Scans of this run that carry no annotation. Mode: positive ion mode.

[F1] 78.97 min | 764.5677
STRONG at m/z 623.5297,746.6966.
MEDIUM at m/z 184.0233,493.3963,521.6315,663.4857,378.2437,387.3239,747.5262,185.0948,579.6530.
WEAK at m/z 627.5940,605.5162,705.5077.

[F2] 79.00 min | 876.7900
STRONG at m/z 577.5449,603.5265.
MEDIUM at m/z 859.8149.
WEAK at m/z 575.5658,605.5717.

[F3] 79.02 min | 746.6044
STRONG at m/z 605.5652,184.0133.
MEDIUM at m/z 703.4822.
WEAK at m/z 704.5643,729.5182,728.6157.

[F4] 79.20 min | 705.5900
STRONG at m/z 184.0149.
MEDIUM at m/z 579.3705,687.5608.
WEAK at m/z 453.1999,185.9636,463.3995,184.9968,580.5831,564.6348.

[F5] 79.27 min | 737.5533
STRONG at m/z 263.3136,663.4425,719.8508,475.2975.
MEDIUM at m/z 591.6135,265.2449,613.5497,519.3853,509.4258,465.7346,611.6116,601.7760,378.4406,493.4096.

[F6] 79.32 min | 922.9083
STRONG at m/z 577.5637,905.8166,663.5737,649.6804,837.7593.
MEDIUM at m/z 662.6597,635.6818,623.7261,904.2785,293.2670,603.6464,863.7959,523.5834,591.8934.

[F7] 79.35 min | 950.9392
STRONG at m/z 933.6083,651.6179,605.5782,866.5809.
MEDIUM at m/z 677.6316,663.5970,603.5118,691.6688,705.8167,262.1920,311.2983,667.4221,819.9496,678.2623.

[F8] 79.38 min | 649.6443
STRONG at m/z 631.6528,632.7067,393.3433.
MEDIUM at m/z 239.2090,619.7310,197.1898,211.1949,375.4185,593.4422,297.2912,337.3871,309.3287,183.2062,365.3772.

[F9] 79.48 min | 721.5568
STRONG at m/z 184.0159,595.3411,606.4124,704.4626.
MEDIUM at m/z 469.2538,703.5528,597.5443,185.0738,596.3929,661.5924,592.4424.
WEAK at m/z 580.5120,589.0253,705.6284.

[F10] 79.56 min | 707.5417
STRONG at m/z 184.0025.
MEDIUM at m/z 592.5402,184.9691,581.4456.
WEAK at m/z 583.6883,689.5258,561.6625,606.2190,186.0001,690.3487,552.7679,364.2893,423.5166,544.8688.

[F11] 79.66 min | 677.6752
STRONG at m/z 659.8081,393.4095,621.5397,660.5536,617.3884,337.4099,375.3914,211.1300,661.3865,325.3438.
MEDIUM at m/z 184.1287,239.0783,622.5707,169.1753.

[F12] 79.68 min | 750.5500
STRONG at m/z 364.2505,390.3543,387.3226.
MEDIUM at m/z 392.3134,732.6053,361.3032,609.7325,626.5169.
WEAK at m/z 707.4623,365.2260,733.3257,359.3190,507.4531,614.6592.

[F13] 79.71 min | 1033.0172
STRONG at m/z 947.6824,932.7093,990.9651.
MEDIUM at m/z 1006.2111,973.7151,899.3292,948.6514,632.7702,660.6412,915.8745,931.7475,769.8542,564.5997,1016.1115.

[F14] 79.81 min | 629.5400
STRONG at m/z 341.2750,342.2814.
MEDIUM at m/z 345.2617,343.3005,271.2115.
WEAK at m/z 289.2990,267.2619,611.5144,612.5519,270.2589,555.5325,161.1282,327.3269,175.0988.

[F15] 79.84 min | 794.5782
STRONG at m/z 653.7195,523.5146,184.0725,549.6170,735.6029,521.5697.
MEDIUM at m/z 495.4857,537.5607,551.6555,535.6302,777.7576,776.9564,577.6466,736.5563.

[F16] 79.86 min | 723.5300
STRONG at m/z 599.5383.
MEDIUM at m/z 664.5584,364.3920,705.6635,681.6443,608.4675,600.7100,597.3533,365.2642.
WEAK at m/z 625.9891,663.4427,706.7269,575.5121,405.9884.

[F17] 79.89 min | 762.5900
STRONG at m/z 184.0078.
MEDIUM at m/z 185.0040,577.5685,186.0423.
WEAK at m/z 744.7182,621.6180,719.5078,378.3148,703.3816,745.6625,385.3953.

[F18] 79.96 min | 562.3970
STRONG at m/z 544.5256,545.5152,279.2975,552.8719.
MEDIUM at m/z 475.1155,280.1925,284.0401,516.3434,405.4072,482.5860,324.3589,256.3071,484.9688,532.6752.

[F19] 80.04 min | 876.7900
STRONG at m/z 577.5611,603.5783.
MEDIUM at m/z 859.8828.
WEAK at m/z 605.6396,575.5640,579.6129,578.7983.

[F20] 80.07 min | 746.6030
STRONG at m/z 184.0104,605.5717.
MEDIUM at m/z 703.4575.
WEAK at m/z 704.4191,729.0826,184.9972,728.1253,623.5695,649.2216,730.0355.

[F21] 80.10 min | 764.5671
STRONG at m/z 623.5820,184.1076.
MEDIUM at m/z 378.3446,746.7725,747.6324,605.7564,663.4259,521.4839,706.7151,721.4684,729.4500,705.4913,404.1169,619.7110.

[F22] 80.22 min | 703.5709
STRONG at m/z 184.0256.
MEDIUM at m/z 685.5565,364.2868,365.3360.
WEAK at m/z 340.4102,695.3767,686.6886,339.3546,568.9462,560.9872,696.2634,562.6518.

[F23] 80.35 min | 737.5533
STRONG at m/z 263.3109,663.6180,613.5486.
MEDIUM at m/z 720.6049,611.4191,184.0984,671.6641,622.5206,217.1859,625.5593,652.6889,681.6836,245.2967,695.8246.

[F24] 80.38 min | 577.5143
STRONG at m/z 577.5187,265.1859.
MEDIUM at m/z 239.1919,321.2386.
WEAK at m/z 247.2298,503.5047,568.9109,137.0200,266.2595,135.1579,165.1068,123.1234,151.1468,221.1935.

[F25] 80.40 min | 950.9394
STRONG at m/z 933.8040,605.6771,651.4673,631.6282.
MEDIUM at m/z 603.5630,691.7375,677.8082,604.4274,560.9300,940.2750,676.9030,501.5439,298.9465,880.0174.

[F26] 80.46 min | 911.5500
STRONG at m/z 651.5605.
MEDIUM at m/z 282.9670,629.6735,650.5633.
WEAK at m/z 649.5820,627.5980,283.9875,669.6925,285.0225,509.3929.

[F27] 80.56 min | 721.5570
STRONG at m/z 595.4041,184.0137,606.5314.
MEDIUM at m/z 704.4960,661.5356,469.2467,703.5372,597.5245,184.9756,605.4942,596.4958.
WEAK at m/z 693.3171,665.3620,580.5851.

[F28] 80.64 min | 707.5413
STRONG at m/z 184.0825,707.5485.
MEDIUM at m/z 185.0372,583.6283,689.5978,581.5427.
WEAK at m/z 690.5922,580.4508,609.6727,606.4150,186.2282,595.4857,664.6071,347.3599.

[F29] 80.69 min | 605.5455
STRONG at m/z 605.5522.
MEDIUM at m/z 265.1991,267.2081,321.2727.
WEAK at m/z 531.5692,247.2271,341.3486,266.1743,135.1437,549.5081,151.0589,149.1608,165.0976,249.2113.

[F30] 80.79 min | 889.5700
STRONG at m/z 629.6379,758.7040,283.0099,505.2014.
MEDIUM at m/z 628.7858,804.3599,627.5586,872.6534,590.5297,607.6931,605.8011,606.6613,284.9986,651.6808.

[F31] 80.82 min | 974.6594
STRONG at m/z 627.7101,655.6343.
MEDIUM at m/z 958.0629,789.3324,843.6609,651.6066,575.3926,689.6007,703.6223,644.6608,957.0104,633.7069,687.7802,643.4570.

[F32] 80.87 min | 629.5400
STRONG at m/z 341.2477,342.2791.
MEDIUM at m/z 345.2628,343.3472,271.1647,289.1833.
WEAK at m/z 267.2145,175.0658,555.5781,611.5422,327.3183,163.1305,270.1992,612.5511.

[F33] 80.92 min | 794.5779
STRONG at m/z 653.5458,523.4061,184.0753,549.4778,735.5966.
MEDIUM at m/z 521.4561,495.3538,551.5201,535.5765,537.4977,457.3654,777.8176,577.5820,459.3407.

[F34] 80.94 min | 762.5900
STRONG at m/z 183.9979.
MEDIUM at m/z 185.0089,577.6593,186.1645.
WEAK at m/z 719.4413,744.7408,378.2950,745.7393,506.2726,621.5280.

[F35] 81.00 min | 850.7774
STRONG at m/z 577.5541,551.5899.
MEDIUM at m/z 549.5632,579.5248.
WEAK at m/z 605.5997,833.8580,578.5357,550.6722,576.5474.

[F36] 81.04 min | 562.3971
STRONG at m/z 544.4924,545.5013,527.5043,280.2755,502.5747.
MEDIUM at m/z 503.5345,541.1222,457.8367,500.4288,290.2769,339.3505,246.1382,427.0792,300.1174.

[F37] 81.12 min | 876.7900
STRONG at m/z 577.5523,603.5502.
MEDIUM at m/z 859.8470.
WEAK at m/z 605.6349,575.5482,579.5893,549.5521.

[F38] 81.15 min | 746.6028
STRONG at m/z 605.5859,183.9989.
MEDIUM at m/z 703.5638.
WEAK at m/z 704.6174,728.6625,729.6636.

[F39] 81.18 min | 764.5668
STRONG at m/z 623.5824.
MEDIUM at m/z 184.0764,746.7252,579.4461,493.4882,521.6931,747.6370,378.2841,184.8887.
WEAK at m/z 705.5141,463.7333,704.5334,398.3573,211.0310.

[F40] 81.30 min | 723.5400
STRONG at m/z 599.6106.
MEDIUM at m/z 706.6262,705.6624,364.3174,664.5221,659.0233,365.3426.
WEAK at m/z 577.6011,625.6836,681.5302,663.4694,249.2289,608.5422,679.4905.

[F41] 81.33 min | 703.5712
STRONG at m/z 184.0051.
MEDIUM at m/z 685.6289,365.3522,364.2905.
WEAK at m/z 605.6453,695.1666,340.2780,184.8996,686.7616.

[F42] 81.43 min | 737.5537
STRONG at m/z 263.2792.
MEDIUM at m/z 719.4870,663.4762,601.6502,640.0620,475.3037,608.4796,184.0998,613.6015,606.2967,611.4685,602.6915,455.1630,591.5856.

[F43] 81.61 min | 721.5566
STRONG at m/z 184.0634,595.3327,606.4952,661.4627,703.5550.
MEDIUM at m/z 704.6721,597.6402,185.1227,665.6367,685.9265,596.4117.
WEAK at m/z 239.1879,405.2355,469.3072.

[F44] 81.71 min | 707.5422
STRONG at m/z 184.0787.
MEDIUM at m/z 185.0544,689.8427,581.5186.
WEAK at m/z 455.5078,583.5178,696.2314,542.3574,337.1773,534.4706,499.4384,411.2994,351.3058,580.3964.

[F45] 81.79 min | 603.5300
STRONG at m/z 603.5358,265.2460.
MEDIUM at m/z 341.3006,321.2809,247.2743,319.2996,263.2585.
WEAK at m/z 529.5684,339.2953,266.1795,267.2621,149.1688,585.5715,163.1834.

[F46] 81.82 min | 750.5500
STRONG at m/z 364.2527,390.3160,387.2625,392.3217,732.5621.
MEDIUM at m/z 361.2967,707.6120,609.4780.
WEAK at m/z 365.1820,359.2783,391.4695,626.7354,471.8633,733.5540.

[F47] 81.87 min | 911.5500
STRONG at m/z 651.5432.
MEDIUM at m/z 282.9913,629.6179,650.5208.
WEAK at m/z 649.5977,669.5775,627.5815,652.2988.

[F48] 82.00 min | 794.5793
STRONG at m/z 523.4428,653.5457,184.0143,735.6435,549.4866,521.5149.
MEDIUM at m/z 495.5250,551.5258,777.6621,537.7485,736.5239,509.5455,535.5797,459.3324.

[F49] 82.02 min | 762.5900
STRONG at m/z 184.0090.
MEDIUM at m/z 184.9703,577.6603,186.0372.
WEAK at m/z 378.1952,621.6945,480.3820,719.5538,744.9901,638.5487.

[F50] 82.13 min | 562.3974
STRONG at m/z 545.0466,309.2431,395.2692.
MEDIUM at m/z 527.5212,292.3082,290.0650,283.3268,465.0752,280.3498,324.1429,548.2944,539.9446,459.4528,256.2159.

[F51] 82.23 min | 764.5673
STRONG at m/z 623.5712.
MEDIUM at m/z 378.2225,493.4680,184.0071,579.5168,746.7334,624.6940,641.5543,519.6027,605.6514,521.4578,706.7552,185.0394,722.5876.

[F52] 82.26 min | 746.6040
STRONG at m/z 184.0296,605.5771.
MEDIUM at m/z 703.5454.
WEAK at m/z 729.6610,728.3248,704.5821,184.9338.

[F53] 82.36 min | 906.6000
STRONG at m/z 605.6553,821.6707,607.7557,606.6606,646.7465,633.7421,579.7033.
MEDIUM at m/z 624.6384,889.8884,847.6895,577.6843,286.9549,523.5800,871.7776.

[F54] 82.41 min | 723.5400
STRONG at m/z 599.5371.
MEDIUM at m/z 664.5255,364.3174,365.3687,705.8706,706.6193,597.3092.
WEAK at m/z 600.4547,680.6009,249.2955,480.1450,625.5981,594.4276,663.2585.

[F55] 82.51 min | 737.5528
STRONG at m/z 263.2363.
MEDIUM at m/z 663.6068,723.3539,475.3490,719.5522,613.6686.
WEAK at m/z 473.2338,184.0782,591.6887,522.4844,383.3138,185.1335,481.3905,601.3937.

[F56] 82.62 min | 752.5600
STRONG at m/z 392.2908.
MEDIUM at m/z 734.5889,364.3274,361.3040,709.6605,611.6178.
WEAK at m/z 389.2813,628.6549,390.3400,365.3886,393.3413,693.7505,694.5348,657.9379.

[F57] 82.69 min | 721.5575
STRONG at m/z 595.3640,606.4777,704.5014,183.9871.
MEDIUM at m/z 661.5162,597.4998,185.0352,469.2575,605.5804,703.3599,547.5118.
WEAK at m/z 541.2392,575.6555,185.8647.

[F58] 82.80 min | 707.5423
STRONG at m/z 184.0897.
MEDIUM at m/z 185.0450,689.6822,583.6515,581.5230,592.1210,186.0785,454.3531.
WEAK at m/z 651.6949,578.6285,464.8983,504.7125,690.8178,186.7883.

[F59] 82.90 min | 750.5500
STRONG at m/z 364.2560,387.3681,390.2504,732.5884,392.4432.
MEDIUM at m/z 361.3361,609.6503.
WEAK at m/z 266.2947,365.3755,733.4208,366.2960,707.5483,185.0150,385.3052.

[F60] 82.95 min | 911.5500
STRONG at m/z 651.5659,283.0397.
MEDIUM at m/z 629.5955,669.7143,650.6431.
WEAK at m/z 628.9350,649.5657,627.5905,265.0576,599.5384,509.2087,623.4566.

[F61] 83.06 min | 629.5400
STRONG at m/z 341.3035,342.2983,345.2166.
MEDIUM at m/z 343.3339,271.2883,289.2441.
WEAK at m/z 346.2919,267.2337,175.1743,327.3727,187.1804,270.2679,555.6498,611.5437.

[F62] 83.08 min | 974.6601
STRONG at m/z 655.6057,675.8691,906.1652.
MEDIUM at m/z 656.5779,833.6086,912.1184,958.0002,926.3116,689.6107,841.6565,838.9796,889.6336,409.2011,604.0328.

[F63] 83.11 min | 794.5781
STRONG at m/z 523.4868,653.5928,794.5803,183.9968,735.5730,521.5412,549.4783.
MEDIUM at m/z 535.5518,551.6321,495.5226,459.3017,777.7154,614.6241,537.5539.

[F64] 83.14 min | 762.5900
STRONG at m/z 184.0219.
MEDIUM at m/z 577.5540,185.0141,186.0666.
WEAK at m/z 744.7056,378.3662,498.4695,621.5800,746.9882,743.8403,480.4966.

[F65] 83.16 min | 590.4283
STRONG at m/z 573.4235.
MEDIUM at m/z 530.5442.
WEAK at m/z 572.6871,358.8664,543.4644,265.2199,261.2357,373.4301,387.2918,574.8560,380.3411,339.3066,499.3939,163.1009.

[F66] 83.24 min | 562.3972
STRONG at m/z 544.6488.
MEDIUM at m/z 277.7554,427.3246,262.9818,545.5383,484.2170,259.0279,235.2671,308.3241,211.2021,397.3493,252.1819,279.1918,527.4179.

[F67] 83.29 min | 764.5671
STRONG at m/z 623.5826.
MEDIUM at m/z 746.7636,721.6058,579.6727,705.5421,493.5318,507.5911,663.6198,184.0779,378.3138.
WEAK at m/z 629.2626,652.7748,387.2769,277.3442.

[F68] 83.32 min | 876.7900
STRONG at m/z 577.5728,603.5763.
MEDIUM at m/z 859.9045.
WEAK at m/z 605.5983,575.5641,579.6332.

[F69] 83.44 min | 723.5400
STRONG at m/z 599.6158.
MEDIUM at m/z 706.5612,664.4191,365.3032,364.3408,577.6291,705.6618.
WEAK at m/z 174.1020,597.5383,663.5276,608.4870,707.5357,665.4069,540.4470.

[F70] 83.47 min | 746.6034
STRONG at m/z 605.5851,184.0079.
MEDIUM at m/z 703.5422.
WEAK at m/z 729.4373,728.5510,606.3691,622.5316,704.5893,481.2273,603.9106,623.5073,482.3401.

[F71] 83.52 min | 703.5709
STRONG at m/z 184.0076.
MEDIUM at m/z 685.6318,365.2964,364.2155,703.5652.
WEAK at m/z 339.3834,569.2905,340.3653,695.0435,686.6958,672.9863,541.6069.

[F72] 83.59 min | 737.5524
STRONG at m/z 263.2982,663.5338,719.9093.
MEDIUM at m/z 601.6725,475.4116,613.6060,301.2977,591.6582,702.7108,319.2454,720.6744,693.3481,507.1705,664.5157.

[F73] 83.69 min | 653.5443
STRONG at m/z 341.3828,635.9379,369.3300,635.0923.
MEDIUM at m/z 636.7272,295.3513,183.0956,173.1175,597.4976,637.5189,339.3782,161.1941,239.2635,255.2050.

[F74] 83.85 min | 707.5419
STRONG at m/z 183.9805.
MEDIUM at m/z 185.0407,689.6857,707.5513,565.4943,592.4686.
WEAK at m/z 583.5840,581.4412,606.6031,690.5034,572.8740,651.2708,587.6579,652.5615.

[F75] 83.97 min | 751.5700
STRONG at m/z 733.6197,365.3116,391.3499,388.3774,364.3228,390.2352,393.4011.
MEDIUM at m/z 663.4789,392.2645,362.2991,708.5670,387.2542,277.2958,627.5770.

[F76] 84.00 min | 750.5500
STRONG at m/z 364.2613,390.2954,387.3376.
MEDIUM at m/z 732.7806,361.4201,392.4293,707.4984,184.1214,609.6797.
WEAK at m/z 365.2041,626.6515,359.3408,391.3356,266.3137.

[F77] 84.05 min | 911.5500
STRONG at m/z 651.5685,282.9771.
MEDIUM at m/z 629.5980,650.5242.
WEAK at m/z 669.6635,649.6394.

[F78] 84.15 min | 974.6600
STRONG at m/z 655.6256,627.4810.
MEDIUM at m/z 838.7402,644.5811,957.6321,889.5083,881.5266,892.6294,956.6816,843.6178,503.3212,899.9363,729.9925,746.4465.

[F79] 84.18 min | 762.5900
STRONG at m/z 183.9968.
MEDIUM at m/z 185.0171,577.6079,186.0156.
WEAK at m/z 745.2961,378.2632,621.4789,663.5848,505.4992,491.5372.

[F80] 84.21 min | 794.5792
STRONG at m/z 183.9916,523.4709,653.5897,794.5788,735.5662,521.4973.
MEDIUM at m/z 777.5041,549.5523,495.3986,551.5261,535.4960,776.6595,577.5514,537.5067.

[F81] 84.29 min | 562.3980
STRONG at m/z 544.5027,545.4268,553.5367.
MEDIUM at m/z 280.3152,503.0933,535.2999,488.4245,279.2096,300.1826,540.4384,340.8766,475.2379,532.6039,380.3446.

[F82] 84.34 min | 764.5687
STRONG at m/z 623.5820.
MEDIUM at m/z 721.5157,746.6658,184.1661,579.8361,378.3663,521.5342,663.5950,386.1250.
WEAK at m/z 591.4344,270.1846,747.8929,467.4008,375.4263.

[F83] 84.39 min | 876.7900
STRONG at m/z 577.5411,603.5764.
MEDIUM at m/z 859.8267.
WEAK at m/z 575.6583,605.5900,579.6909.

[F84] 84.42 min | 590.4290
STRONG at m/z 573.4065.
MEDIUM at m/z 572.6066,530.4896.
WEAK at m/z 255.2232,582.4421,517.5914,516.5763,308.2082,544.1870,339.2279,252.2372,458.1289,427.4760,447.2445.

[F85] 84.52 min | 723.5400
STRONG at m/z 599.5804.
MEDIUM at m/z 706.5074,625.6672,664.5215,364.3132,705.6911,663.6505.
WEAK at m/z 677.4248,522.3895,596.5263,597.4276,360.3544,365.2105,608.4387.

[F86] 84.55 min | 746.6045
STRONG at m/z 183.9971,605.5711.
MEDIUM at m/z 703.4882.
WEAK at m/z 728.1150,729.6345,649.5473,623.5419,606.3008,386.2784,185.0574,730.7100.

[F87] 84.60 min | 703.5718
STRONG at m/z 184.0523.
MEDIUM at m/z 685.6724,364.3011,365.3615.
WEAK at m/z 686.4619,605.5615,695.4238,340.2879,597.5854,422.4026.

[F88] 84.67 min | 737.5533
STRONG at m/z 263.2136.
MEDIUM at m/z 719.6368,663.4081,613.7137,664.3972,184.1599,519.3311,601.7501,475.3684.
WEAK at m/z 499.5233,592.7674,677.6302,681.6100,281.2381.

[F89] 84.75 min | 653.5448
STRONG at m/z 636.5292,369.2848,341.4037,201.1335,367.3983,342.3045,635.6077,187.1503,597.5460.
MEDIUM at m/z 185.1245,317.7524,199.1763,637.3397,295.2560.

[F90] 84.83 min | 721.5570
STRONG at m/z 595.3839,606.3865,183.9438.
MEDIUM at m/z 597.6089,704.5220,185.0453,661.5187.
WEAK at m/z 592.4760,578.7198,609.0672,590.3086,283.2783,703.7565,469.2143.

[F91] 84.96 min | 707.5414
STRONG at m/z 184.0086.
MEDIUM at m/z 185.0403,689.4428,592.4231,681.5140.
WEAK at m/z 606.6776,690.2898,451.2852,408.1741,583.5172,581.3524,522.3286,257.2871,663.5506.

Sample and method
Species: Homo sapiens
MS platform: LTQ Orbitrap Velos
Preparation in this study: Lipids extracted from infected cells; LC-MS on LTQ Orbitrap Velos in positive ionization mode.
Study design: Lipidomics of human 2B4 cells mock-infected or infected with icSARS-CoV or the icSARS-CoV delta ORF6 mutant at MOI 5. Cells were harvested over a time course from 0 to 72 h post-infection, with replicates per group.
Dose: MOI 5
Material: cells
Treatment: icSARS-CoV delta ORF6 mutant infection
Method: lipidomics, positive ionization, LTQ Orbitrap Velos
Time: 36 h post-infection
Strain: 2B4
Title: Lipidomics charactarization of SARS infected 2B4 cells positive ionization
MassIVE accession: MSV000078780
